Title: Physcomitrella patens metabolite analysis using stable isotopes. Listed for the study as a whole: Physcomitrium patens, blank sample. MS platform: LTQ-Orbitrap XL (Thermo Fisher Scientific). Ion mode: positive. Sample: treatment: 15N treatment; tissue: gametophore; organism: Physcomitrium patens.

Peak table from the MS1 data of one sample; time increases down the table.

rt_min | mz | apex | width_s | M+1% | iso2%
51.61 | 746.564 | 1.5e5 | 41 | 39 | 9
51.61 | 594.501 | 1.1e5 | 29 | - | -
51.61 | 962.662 | 2.9e4 | 39 | 94 | 90
51.65 | 336.327 | 2.0e5 | 26 | - | -
51.65 | 592.494 | 1.7e5 | 31 | - | -
51.65 | 593.497 | 1.4e5 | 31 | - | -
51.65 | 595.504 | 7.5e4 | 31 | 57 | -
51.65 | 755.550 | 5.9e4 | 31 | - | -
51.65 | 756.554 | 4.9e4 | 31 | - | -
51.65 | 757.557 | 4.7e4 | 29 | 61 | 37
51.65 | 917.604 | 3.3e4 | 26 | 83 | 69
51.65 | 336.312 | 3.1e4 | 13 | - | -
51.65 | 364.343 | 3.0e4 | 18 | - | -
51.65 | 915.597 | 2.6e4 | 29 | - | -
51.70 | 591.491 | 1.5e5 | 31 | - | -
51.70 | 618.428 | 1.1e5 | 16 | 10 | -
51.70 | 619.438 | 1.0e5 | 13 | 51 | -
51.70 | 754.547 | 6.3e4 | 31 | - | -
51.70 | 753.544 | 5.7e4 | 26 | - | -
51.70 | 597.511 | 3.0e4 | 26 | 62 | -
51.70 | 916.600 | 2.9e4 | 29 | - | -
51.70 | 961.658 | 2.7e4 | 41 | - | -
51.74 | 352.322 | 2.9e4 | 44 | - | -
51.78 | 703.541 | 8.0e4 | 46 | 20 | -
51.78 | 284.295 | 2.9e4 | 28 | - | -
51.83 | 263.238 | 9.4e4 | 15 | 17 | -
51.83 | 592.550 | 9.1e4 | 15 | 33 | -
51.83 | 832.595 | 6.3e4 | 31 | 41 | -
51.83 | 1080.810 | 2.8e4 | 13 | - | -
51.83 | 338.285 | 2.7e4 | 20 | - | -
51.91 | 846.611 | 1.3e5 | 33 | 53 | 16
51.91 | 335.259 | 7.0e4 | 33 | - | -
51.91 | 407.280 | 4.8e4 | 18 | 28 | -
51.95 | 452.338 | 6.0e4 | 15 | - | -
51.95 | 871.607 | 3.1e4 | 36 | 63 | -
52.04 | 823.535 | 7.8e4 | 25 | 57 | -
52.08 | 375.269 | 1.3e5 | 12 | 33 | -
52.08 | 601.427 | 1.0e5 | 22 | 53 | -
52.08 | 615.406 | 5.0e4 | 22 | 41 | -
52.08 | 605.441 | 2.9e4 | 29 | - | -
52.08 | 604.437 | 2.8e4 | 29 | - | -
52.08 | 744.564 | 2.7e4 | 78 | 49 | -
52.12 | 672.543 | 4.9e4 | 37 | 35 | -
52.16 | 370.332 | 4.6e4 | 15 | - | -
52.16 | 666.605 | 4.4e4 | 91 | 42 | -
52.16 | 584.418 | 3.3e4 | 37 | - | -
52.20 | 778.230 | 1.9e5 | 196 | - | -
52.20 | 554.464 | 4.6e4 | 17 | - | -
52.20 | 403.232 | 4.3e4 | 24 | 46 | -
52.20 | 585.422 | 3.8e4 | 32 | - | -
52.20 | 774.575 | 3.5e4 | 29 | - | -
52.20 | 587.429 | 3.5e4 | 29 | - | -
52.20 | 642.518 | 3.0e4 | 17 | - | -
52.20 | 760.559 | 3.0e4 | 40 | 37 | -
52.20 | 633.416 | 3.0e4 | 20 | 42 | 61
52.20 | 588.433 | 2.9e4 | 32 | - | -
52.20 | 606.444 | 2.6e4 | 29 | - | -
52.24 | 586.426 | 3.5e4 | 27 | - | -
52.32 | 393.280 | 9.1e4 | 14 | 39 | -
52.36 | 427.380 | 1.3e5 | 45 | 32 | -
52.36 | 280.265 | 7.6e4 | 14 | 16 | -
52.36 | 444.406 | 7.5e4 | 55 | 26 | -
52.36 | 1045.814 | 5.5e4 | 35 | 65 | 26
52.36 | 510.438 | 4.8e4 | 19 | - | -
52.36 | 598.491 | 2.6e4 | 44 | 37 | -
52.40 | 571.474 | 1.7e5 | 38 | - | -
52.40 | 472.438 | 1.1e5 | 50 | 28 | -
52.40 | 733.528 | 1.1e5 | 38 | - | -
52.40 | 309.244 | 9.1e4 | 38 | - | -
52.40 | 484.449 | 6.0e4 | 16 | 27 | -
52.40 | 1185.928 | 5.2e4 | 14 | 82 | 29
52.40 | 810.576 | 4.6e4 | 33 | 47 | -
52.40 | 768.538 | 3.9e4 | 38 | - | -
52.40 | 768.592 | 3.1e4 | 45 | 46 | -
52.40 | 338.278 | 2.9e4 | 31 | - | -
52.48 | 630.512 | 7.0e4 | 33 | 49 | -
52.52 | 835.608 | 1.5e5 | 33 | 54 | 14
52.52 | 450.323 | 1.4e5 | 14 | 33 | -
52.52 | 337.275 | 1.1e5 | 38 | - | -
52.52 | 572.478 | 6.5e4 | 33 | - | -
52.52 | 734.532 | 5.8e4 | 33 | 28 | -
52.52 | 422.292 | 4.6e4 | 12 | - | -
52.52 | 436.308 | 3.3e4 | 14 | - | -
52.52 | 405.265 | 3.2e4 | 14 | - | -
52.52 | 768.527 | 2.8e4 | 26 | - | -
52.55 | 789.494 | 1.5e5 | 43 | 48 | -
52.55 | 852.623 | 8.8e4 | 38 | 57 | 15
52.55 | 775.527 | 3.9e4 | 48 | - | -
52.55 | 1027.804 | 3.4e4 | 38 | 80 | 30
52.55 | 809.592 | 3.4e4 | 31 | 56 | -
52.63 | 838.607 | 2.1e5 | 33 | 43 | -
52.63 | 458.422 | 3.0e4 | 68 | - | -
52.67 | 422.386 | 5.6e4 | 45 | - | -
52.67 | 377.328 | 3.0e4 | 45 | - | -
52.67 | 452.339 | 3.0e4 | 17 | - | -
52.71 | 394.354 | 9.3e4 | 47 | - | -
52.79 | 483.411 | 7.3e4 | 24 | - | -
52.87 | 615.501 | 6.5e4 | 22 | - | -
52.87 | 616.504 | 6.1e4 | 25 | - | -
52.87 | 620.518 | 4.2e4 | 22 | - | -
52.87 | 378.359 | 3.5e4 | 44 | 29 | -
52.87 | 621.521 | 2.8e4 | 27 | - | -
52.92 | 618.511 | 5.5e4 | 25 | - | -
52.92 | 617.508 | 5.4e4 | 22 | - | -
52.92 | 619.514 | 4.4e4 | 25 | - | -
52.92 | 848.634 | 3.8e4 | 20 | 38 | -
52.96 | 879.286 | 7.6e4 | 265 | - | -
52.96 | 731.247 | 4.0e4 | 360 | - | -
53.00 | 600.420 | 1.9e5 | 34 | 30 | -
53.00 | 438.381 | 1.7e5 | 46 | 27 | -
53.00 | 466.412 | 5.5e4 | 44 | 32 | -
53.00 | 443.336 | 4.6e4 | 20 | - | -
53.00 | 962.593 | 4.0e4 | 42 | - | -
53.00 | 452.396 | 3.5e4 | 25 | - | -
53.00 | 881.283 | 2.8e4 | 118 | - | -
53.04 | 966.607 | 4.9e4 | 45 | 83 | -
53.04 | 965.603 | 4.7e4 | 44 | - | -
53.04 | 964.599 | 4.6e4 | 44 | - | -
53.04 | 963.595 | 4.5e4 | 23 | - | -
53.04 | 961.590 | 2.9e4 | 42 | - | -
53.04 | 604.408 | 2.5e4 | 15 | - | -
53.09 | 397.380 | 6.7e4 | 21 | 30 | -
53.09 | 435.291 | 3.5e4 | 16 | - | -
53.13 | 352.322 | 1.9e5 | 21 | 23 | -
53.13 | 401.285 | 1.9e5 | 18 | 32 | -
53.13 | 418.288 | 9.4e4 | 18 | 29 | -
53.17 | 664.466 | 1.2e5 | 16 | - | -
53.17 | 399.310 | 4.3e4 | 13 | - | -
53.17 | 1076.308 | 4.1e4 | 165 | - | -
53.17 | 408.370 | 3.9e4 | 26 | - | -
53.17 | 718.426 | 3.6e4 | 162 | 43 | -
53.17 | 383.365 | 2.7e4 | 26 | - | -
53.17 | 866.464 | 2.5e4 | 127 | - | -
53.22 | 491.459 | 1.9e5 | 24 | 34 | -
53.22 | 1072.312 | 1.7e5 | 226 | 91 | 79
53.22 | 1146.331 | 8.7e4 | 169 | 101 | 88
53.22 | 413.268 | 5.4e4 | 19 | 26 | -
53.22 | 844.596 | 4.8e4 | 26 | 47 | -
53.22 | 792.445 | 4.4e4 | 176 | 48 | -
53.22 | 747.537 | 4.4e4 | 21 | 75 | -
53.22 | 1222.349 | 3.6e4 | 174 | 77 | -
53.22 | 540.512 | 2.9e4 | 24 | 41 | -
53.26 | 436.344 | 1.0e5 | 21 | 33 | -
53.26 | 554.528 | 5.2e4 | 21 | 37 | -
53.26 | 422.328 | 3.1e4 | 19 | - | -
53.26 | 803.546 | 3.0e4 | 16 | 60 | -
53.26 | 149.024 | 2.7e4 | 21 | - | -
53.26 | 279.160 | 2.6e4 | 21 | - | -
53.31 | 806.581 | 1.1e5 | 32 | 50 | 15
53.31 | 760.581 | 8.9e4 | 21 | 40 | -
53.31 | 742.549 | 5.4e4 | 27 | 40 | -
53.31 | 963.609 | 3.5e4 | 21 | - | -
53.31 | 1089.326 | 3.4e4 | 153 | - | -
53.31 | 968.614 | 3.1e4 | 47 | - | -
53.31 | 972.668 | 2.8e4 | 29 | 49 | -
53.35 | 450.323 | 8.3e4 | 47 | 28 | -
53.35 | 350.328 | 3.3e4 | 46 | - | -
53.35 | 436.308 | 2.5e4 | 35 | - | -
53.39 | 560.389 | 2.6e4 | 16 | 31 | -
53.44 | 518.378 | 1.5e5 | 19 | 34 | -
53.44 | 473.320 | 5.2e4 | 19 | 32 | -
53.44 | 504.362 | 5.1e4 | 21 | 40 | -
53.44 | 707.437 | 4.7e4 | 13 | - | -
53.44 | 490.346 | 4.3e4 | 19 | 30 | -
53.44 | 788.591 | 3.5e4 | 120 | - | -
53.44 | 957.695 | 3.5e4 | 113 | 33 | -
53.44 | 716.497 | 3.2e4 | 13 | - | -
53.44 | 989.621 | 3.1e4 | 37 | 72 | -
53.44 | 602.437 | 2.9e4 | 21 | - | -
53.48 | 984.666 | 1.9e5 | 35 | 65 | 21
53.48 | 702.482 | 1.4e5 | 13 | 42 | -
53.48 | 864.270 | 1.1e5 | 122 | 62 | 41
53.48 | 1026.324 | 1.0e5 | 172 | 79 | 59
53.48 | 1013.309 | 8.4e4 | 153 | - | -
53.48 | 730.246 | 8.3e4 | 369 | - | -
53.48 | 505.391 | 4.8e4 | 13 | - | -
53.48 | 667.444 | 4.8e4 | 13 | - | -
53.48 | 880.282 | 4.7e4 | 255 | - | -
53.48 | 665.469 | 4.4e4 | 13 | - | -
53.48 | 1150.328 | 2.6e4 | 169 | - | -
53.53 | 952.305 | 1.4e5 | 130 | 80 | 54
53.53 | 938.289 | 1.3e5 | 111 | 83 | 57
53.53 | 716.555 | 1.2e5 | 21 | 39 | -
53.53 | 878.285 | 1.1e5 | 275 | - | -
53.53 | 804.266 | 9.4e4 | 304 | - | -
53.53 | 716.232 | 7.4e4 | 129 | 49 | -
53.53 | 794.564 | 7.0e4 | 11 | - | -
53.53 | 795.567 | 6.4e4 | 13 | - | -
53.53 | 793.560 | 6.1e4 | 16 | - | -
53.53 | 728.497 | 6.0e4 | 16 | 49 | -
53.53 | 1101.344 | 5.9e4 | 169 | 90 | -
53.53 | 725.524 | 5.8e4 | 21 | 72 | -
53.53 | 796.570 | 5.3e4 | 16 | 75 | 62
53.53 | 792.556 | 4.7e4 | 16 | - | -
53.53 | 1221.351 | 4.3e4 | 167 | - | -
53.53 | 806.263 | 3.7e4 | 251 | - | -
53.53 | 791.553 | 3.5e4 | 16 | - | -
53.53 | 1220.350 | 3.4e4 | 179 | - | -
53.62 | 642.631 | 3.7e4 | 244 | - | -
53.71 | 609.301 | 1.8e5 | 21 | 62 | -
53.71 | 672.529 | 1.5e5 | 21 | 35 | -
53.71 | 607.294 | 1.3e5 | 21 | - | -
53.71 | 608.297 | 1.1e5 | 21 | - | -
53.71 | 611.307 | 8.5e4 | 21 | - | -
53.71 | 703.511 | 6.6e4 | 23 | 84 | -
53.71 | 612.311 | 5.9e4 | 21 | 58 | 26
53.71 | 1035.685 | 2.8e4 | 30 | 83 | -
53.71 | 584.427 | 2.6e4 | 21 | - | -
53.75 | 804.607 | 6.0e4 | 16 | - | -
53.75 | 805.266 | 5.9e4 | 251 | - | -
53.75 | 1018.690 | 3.0e4 | 32 | - | -
53.79 | 361.275 | 4.5e4 | 25 | - | -
53.79 | 668.527 | 4.2e4 | 25 | - | -
53.79 | 669.530 | 3.6e4 | 25 | - | -
53.79 | 828.574 | 3.4e4 | 25 | 69 | 73
53.79 | 670.534 | 3.2e4 | 23 | 64 | -
53.84 | 665.517 | 9.2e4 | 25 | - | -
53.84 | 666.520 | 6.4e4 | 25 | - | -
53.84 | 667.523 | 5.2e4 | 23 | - | -
53.84 | 827.570 | 3.3e4 | 23 | - | -
53.92 | 628.502 | 1.7e5 | 22 | 34 | 7
53.92 | 791.251 | 5.5e4 | 105 | 69 | -
53.92 | 1011.606 | 4.8e4 | 39 | - | -
53.92 | 1037.692 | 2.7e4 | 32 | 95 | -
53.96 | 615.501 | 1.0e5 | 26 | 44 | -
53.96 | 822.612 | 1.0e5 | 28 | 47 | 16
53.96 | 808.597 | 8.6e4 | 28 | 50 | 10
53.96 | 1100.343 | 5.9e4 | 172 | - | -
53.96 | 1012.609 | 5.2e4 | 42 | 89 | 85
53.96 | 645.418 | 4.3e4 | 28 | - | -
53.96 | 1017.687 | 4.0e4 | 32 | - | -
53.96 | 1174.363 | 3.9e4 | 129 | - | -
53.96 | 556.175 | 3.6e4 | 17 | - | -
53.96 | 1103.342 | 3.2e4 | 167 | - | -
53.96 | 864.623 | 2.8e4 | 23 | - | -
53.96 | 777.554 | 2.7e4 | 26 | 39 | -
54.04 | 815.510 | 3.0e4 | 25 | 64 | -
54.08 | 584.476 | 1.8e5 | 23 | 31 | -
54.11 | 799.536 | 1.0e5 | 25 | 58 | -
54.11 | 681.497 | 6.8e4 | 25 | 68 | -
54.11 | 420.304 | 5.2e4 | 16 | 31 | -
54.11 | 599.388 | 4.9e4 | 14 | - | -
54.11 | 566.410 | 4.4e4 | 14 | - | -
54.11 | 599.369 | 2.5e4 | 14 | - | -
54.19 | 741.537 | 9.7e4 | 16 | - | -
54.19 | 740.534 | 5.7e4 | 18 | - | -
54.22 | 743.544 | 1.1e5 | 18 | - | -
54.22 | 744.547 | 9.9e4 | 16 | - | -
54.22 | 742.540 | 9.8e4 | 18 | - | -
54.22 | 745.551 | 8.4e4 | 16 | 73 | 53
54.22 | 504.362 | 4.1e4 | 21 | 31 | -
54.26 | 982.651 | 9.4e4 | 16 | - | -
54.26 | 985.659 | 4.3e4 | 16 | 89 | 106
54.26 | 686.559 | 4.0e4 | 77 | 43 | -
54.30 | 983.654 | 1.0e5 | 18 | - | -
54.30 | 1075.310 | 8.1e4 | 176 | - | -
54.30 | 1014.307 | 7.5e4 | 118 | 56 | -
54.30 | 959.644 | 7.3e4 | 16 | 92 | 78
54.30 | 958.641 | 7.0e4 | 16 | - | -
54.30 | 957.638 | 6.9e4 | 16 | - | -
54.30 | 1086.328 | 6.7e4 | 150 | 94 | 82
54.30 | 956.693 | 5.2e4 | 118 | - | -
54.30 | 639.405 | 4.1e4 | 16 | 43 | -
54.30 | 956.635 | 4.0e4 | 18 | - | -
54.30 | 1175.363 | 4.0e4 | 167 | - | -
54.30 | 1160.347 | 3.9e4 | 113 | - | -
54.30 | 352.322 | 3.8e4 | 14 | - | -
54.30 | 401.286 | 2.9e4 | 18 | - | -
54.30 | 1177.362 | 2.6e4 | 118 | - | -
54.30 | 468.334 | 2.6e4 | 18 | - | -
54.34 | 908.635 | 1.1e5 | 20 | 53 | 17
54.38 | 534.373 | 3.1e4 | 18 | - | -
54.38 | 947.644 | 2.7e4 | 18 | - | -
54.38 | 948.648 | 2.6e4 | 16 | 68 | 70
54.42 | 633.418 | 3.6e4 | 20 | 62 | -
54.42 | 1176.361 | 3.0e4 | 165 | - | -
54.45 | 435.291 | 2.1e5 | 18 | 33 | -
54.45 | 496.423 | 1.9e5 | 20 | 26 | -
54.45 | 181.123 | 1.2e5 | 13 | 13 | -
54.45 | 565.407 | 1.0e5 | 16 | 39 | -
54.45 | 661.413 | 9.5e4 | 18 | 40 | 12
54.45 | 659.484 | 8.2e4 | 23 | 87 | -
54.45 | 600.401 | 5.1e4 | 9 | - | -
54.45 | 649.413 | 4.1e4 | 20 | 48 | -
54.45 | 631.402 | 4.0e4 | 36 | 34 | -
54.45 | 597.397 | 4.0e4 | 18 | 27 | -
54.45 | 643.402 | 3.3e4 | 18 | - | -
54.45 | 149.853 | 2.6e4 | 16 | - | -
54.49 | 587.430 | 2.0e5 | 22 | - | -
54.49 | 588.434 | 1.6e5 | 22 | - | -
54.49 | 591.443 | 4.5e4 | 22 | - | -
54.49 | 645.418 | 4.2e4 | 27 | 58 | -
54.49 | 592.447 | 3.1e4 | 20 | - | -
54.53 | 601.431 | 6.5e4 | 18 | 52 | 85
54.53 | 599.394 | 6.4e4 | 13 | 36 | -
54.53 | 600.432 | 5.5e4 | 23 | - | -
54.53 | 844.570 | 3.7e4 | 37 | - | -
54.56 | 589.437 | 1.1e5 | 22 | - | -
54.56 | 590.440 | 7.2e4 | 22 | - | -
54.56 | 604.429 | 4.0e4 | 27 | - | -
54.60 | 605.432 | 2.8e4 | 25 | - | -
54.64 | 452.397 | 1.2e5 | 23 | 24 | -
54.64 | 480.428 | 2.8e4 | 20 | - | -
54.64 | 642.533 | 2.8e4 | 86 | - | -
54.68 | 809.560 | 5.5e4 | 30 | 61 | 16
54.68 | 844.629 | 3.2e4 | 32 | 34 | -
54.68 | 844.558 | 2.7e4 | 34 | 34 | -
54.68 | 760.581 | 2.6e4 | 13 | 41 | -
54.71 | 827.570 | 2.1e5 | 30 | 48 | 13
54.71 | 361.275 | 1.9e5 | 34 | 23 | -
54.71 | 914.639 | 1.7e5 | 34 | 56 | 17
54.71 | 897.624 | 1.7e5 | 37 | 55 | 17
54.71 | 865.526 | 1.1e5 | 41 | 62 | 16
54.71 | 928.655 | 8.3e4 | 34 | 59 | 18
54.71 | 911.639 | 7.4e4 | 30 | 58 | 25
54.71 | 1082.828 | 4.2e4 | 16 | 57 | 25
54.71 | 568.551 | 3.1e4 | 16 | 38 | -
54.71 | 885.624 | 2.6e4 | 25 | - | -
54.75 | 637.471 | 5.5e4 | 27 | 82 | -
54.83 | 408.370 | 6.0e4 | 26 | 22 | -
54.83 | 436.401 | 3.3e4 | 23 | 23 | -
54.87 | 616.481 | 3.2e4 | 28 | 45 | -
54.87 | 1121.846 | 2.8e4 | 30 | - | -
54.91 | 581.402 | 3.7e4 | 16 | 39 | -
54.91 | 848.610 | 2.9e4 | 46 | - | -
55.03 | 615.457 | 6.1e4 | 19 | 57 | -
55.07 | 795.582 | 8.8e4 | 38 | - | -
55.07 | 1161.345 | 4.1e4 | 31 | - | -
55.07 | 672.526 | 3.1e4 | 17 | 40 | 26
55.07 | 931.541 | 2.9e4 | 12 | 75 | -
55.07 | 672.542 | 2.8e4 | 37 | 40 | -
55.10 | 819.573 | 4.0e4 | 17 | - | -
55.10 | 818.569 | 3.1e4 | 12 | - | -
55.15 | 820.576 | 4.9e4 | 17 | - | -
55.15 | 822.582 | 4.9e4 | 16 | 81 | 65
55.15 | 821.579 | 4.5e4 | 19 | - | -
55.19 | 775.515 | 5.1e4 | 21 | - | -
55.19 | 774.512 | 4.6e4 | 16 | - | -
55.19 | 776.518 | 4.2e4 | 21 | 77 | 58
55.19 | 773.508 | 4.0e4 | 19 | - | -
55.19 | 772.505 | 2.7e4 | 23 | - | -
55.22 | 766.546 | 1.6e5 | 23 | - | -
55.22 | 1123.678 | 1.0e5 | 19 | 47 | 14
55.22 | 589.474 | 6.1e4 | 29 | - | -
55.22 | 591.480 | 5.9e4 | 29 | - | -
55.22 | 592.484 | 5.0e4 | 29 | - | -
55.22 | 588.470 | 4.1e4 | 29 | - | -
55.22 | 587.467 | 3.2e4 | 32 | - | -
55.22 | 594.490 | 3.0e4 | 21 | 46 | -
55.26 | 590.477 | 6.3e4 | 32 | - | -
55.26 | 781.565 | 3.8e4 | 35 | - | -
55.26 | 628.499 | 3.5e4 | 16 | - | -
55.26 | 593.487 | 3.5e4 | 32 | - | -
55.26 | 593.442 | 2.6e4 | 21 | 89 | -
55.30 | 785.578 | 5.6e4 | 35 | 71 | 62
55.30 | 782.568 | 4.4e4 | 35 | - | -
55.34 | 784.575 | 6.6e4 | 32 | - | -
55.34 | 594.564 | 6.1e4 | 19 | 33 | -
55.34 | 1118.722 | 5.5e4 | 19 | 68 | 22
55.34 | 1034.805 | 4.4e4 | 14 | 84 | 78
55.34 | 1033.802 | 4.2e4 | 14 | - | -
55.34 | 563.551 | 4.0e4 | 14 | 31 | -
55.34 | 265.252 | 3.5e4 | 14 | - | -
55.34 | 1032.798 | 3.5e4 | 14 | - | -
55.34 | 988.605 | 2.6e4 | 46 | - | -
55.38 | 982.646 | 1.8e5 | 38 | - | -
55.38 | 797.587 | 8.5e4 | 32 | - | -
55.38 | 798.591 | 7.8e4 | 35 | - | -
55.38 | 282.274 | 7.4e4 | 14 | 18 | -
55.38 | 799.594 | 7.4e4 | 32 | - | -
55.38 | 783.572 | 6.7e4 | 35 | - | -
55.38 | 796.584 | 6.5e4 | 34 | - | -
55.38 | 800.598 | 6.1e4 | 35 | 70 | 63
55.38 | 282.284 | 4.5e4 | 19 | - | -
55.38 | 1168.850 | 4.1e4 | 19 | 60 | 24
55.38 | 993.683 | 3.1e4 | 35 | 61 | -
55.38 | 992.618 | 2.7e4 | 40 | 81 | 66
55.38 | 806.576 | 2.7e4 | 28 | 76 | 69
55.42 | 641.514 | 6.6e4 | 30 | - | -
55.42 | 642.517 | 5.7e4 | 30 | - | -
55.42 | 645.527 | 5.6e4 | 25 | 66 | -
55.42 | 644.524 | 5.2e4 | 25 | - | -
55.42 | 1057.704 | 2.5e4 | 33 | - | -
55.50 | 338.277 | 3.3e4 | 38 | - | -
55.50 | 584.473 | 3.2e4 | 16 | 37 | -
55.55 | 643.520 | 5.4e4 | 28 | - | -
55.55 | 992.679 | 5.1e4 | 35 | - | -
55.55 | 1056.700 | 2.8e4 | 28 | - | -
55.55 | 991.615 | 2.8e4 | 40 | - | -
55.55 | 804.570 | 2.6e4 | 28 | - | -
55.64 | 1124.824 | 3.8e4 | 22 | 63 | 23
55.73 | 540.447 | 3.4e4 | 19 | 29 | -
55.78 | 1004.688 | 1.3e5 | 35 | 60 | 18
55.78 | 1018.703 | 7.8e4 | 35 | 62 | 21
55.91 | 496.421 | 3.3e4 | 19 | 34 | -
55.95 | 593.514 | 1.8e5 | 40 | 44 | 10
55.95 | 313.274 | 8.8e4 | 37 | 20 | -
55.95 | 337.274 | 4.9e4 | 62 | - | -
56.00 | 962.677 | 1.2e5 | 42 | 55 | 21
56.00 | 917.620 | 6.3e4 | 37 | 57 | 16
